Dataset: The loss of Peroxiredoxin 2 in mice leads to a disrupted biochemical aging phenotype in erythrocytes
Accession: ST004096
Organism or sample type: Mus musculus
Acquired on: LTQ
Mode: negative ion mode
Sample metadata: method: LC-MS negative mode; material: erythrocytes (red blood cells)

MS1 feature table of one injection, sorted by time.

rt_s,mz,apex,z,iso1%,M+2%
289,859.0,2.0e3,1,86,-
289,140.2,1.9e3,-,-,-
289,292.5,1.6e3,-,-,-
289,415.8,1.3e3,-,-,-
289,585.7,1.2e3,-,-,-
289,500.1,1.0e3,-,-,-
289,489.1,1.0e3,-,-,-
289,428.0,1.0e3,-,-,-
289,553.6,1.0e3,-,-,-
290,379.9,6.7e3,1,38,-
290,382.0,4.3e3,1,31,27
290,370.8,2.1e3,-,-,-
290,286.5,2.0e3,-,-,-
290,374.6,1.6e3,-,-,-
290,389.8,1.2e3,-,-,-
290,581.4,1.0e3,-,-,-
290,228.3,4.6e3,-,-,-
290,441.6,3.6e3,1,39,-
290,376.8,2.1e3,-,-,-
290,443.6,1.7e3,-,-,-
290,270.3,1.6e3,-,-,-
290,408.7,1.4e3,-,-,-
290,325.2,1.2e3,-,-,-
290,430.2,1.1e3,-,-,-
290,647.2,1.1e3,-,-,-
290,622.6,1.1e3,-,-,-
290,634.4,1.0e3,-,-,-
290,315.2,1.2e4,1,25,-
290,299.3,8.8e3,-,-,-
290,353.3,3.4e3,1,30,-
290,300.3,3.4e3,-,-,-
290,268.5,2.6e3,-,-,-
290,188.1,2.2e3,-,-,-
290,298.4,2.0e3,-,-,-
290,222.3,1.9e3,-,-,-
290,395.4,1.8e3,-,-,-
290,861.0,1.5e3,-,-,-
290,433.8,1.4e3,-,-,-
291,461.4,1.4e3,-,-,-
291,670.5,1.4e3,-,-,-
291,479.7,1.3e3,-,-,-
291,398.7,1.1e3,-,-,-
291,266.4,6.6e3,-,-,-
291,264.4,2.2e3,-,-,-
291,484.5,2.0e3,-,-,-
291,375.2,1.6e3,-,-,-
291,377.2,1.3e3,-,-,-
291,645.9,1.2e3,-,-,-
291,577.2,1.0e3,-,-,-
291,470.5,1.0e3,-,-,-
292,238.2,4.1e3,-,-,-
292,556.7,1.1e3,-,-,-
292,360.9,1.1e3,-,-,-
292,469.3,1.0e3,-,-,-
292,344.5,9.8e3,-,-,-
292,343.5,7.5e3,-,-,-
292,341.5,2.9e3,-,-,-
292,339.3,2.6e3,-,-,-
292,440.0,2.6e3,-,-,-
292,340.5,2.6e3,-,-,-
292,474.6,1.6e3,-,-,-
292,365.3,1.5e3,-,-,-
292,573.9,1.3e3,-,-,-
292,603.9,1.0e3,-,-,-
292,423.6,1.0e3,-,-,-
293,342.6,4.4e3,-,-,-
293,326.5,3.8e3,-,-,-
293,170.2,3.2e3,-,-,-
293,328.7,2.7e3,-,-,-
293,572.1,2.5e3,-,-,-
293,396.3,2.5e3,-,-,-
293,478.8,2.0e3,-,-,-
293,460.5,1.9e3,-,-,-
293,451.0,1.5e3,-,-,-
293,396.7,1.4e3,-,-,-
293,685.0,1.4e3,-,-,-
293,338.6,1.4e3,-,-,-
293,520.5,1.3e3,-,-,-
293,337.6,1.1e3,-,-,-
293,477.4,1.0e3,-,-,-
293,366.5,1.0e3,-,-,-
293,717.1,9.9e2,-,-,-
293,413.3,9.9e2,-,-,-
293,277.1,7.9e3,-,-,-
293,417.7,2.2e3,-,-,-
293,392.7,2.1e3,-,-,-
293,272.7,2.1e3,-,-,-
293,407.5,1.8e3,-,-,-
293,608.5,1.6e3,-,-,-
293,322.3,1.6e3,-,-,-
293,324.4,1.5e3,-,-,-
293,425.8,1.3e3,-,-,-
293,336.6,1.2e3,-,-,-
293,303.4,1.2e3,-,-,-
293,498.9,1.1e3,-,-,-
294,565.3,1.4e3,-,-,-
294,321.5,1.1e3,-,-,-
294,476.8,1.1e3,-,-,-
294,518.5,1.1e3,-,-,-
294,521.5,1.0e3,-,-,-
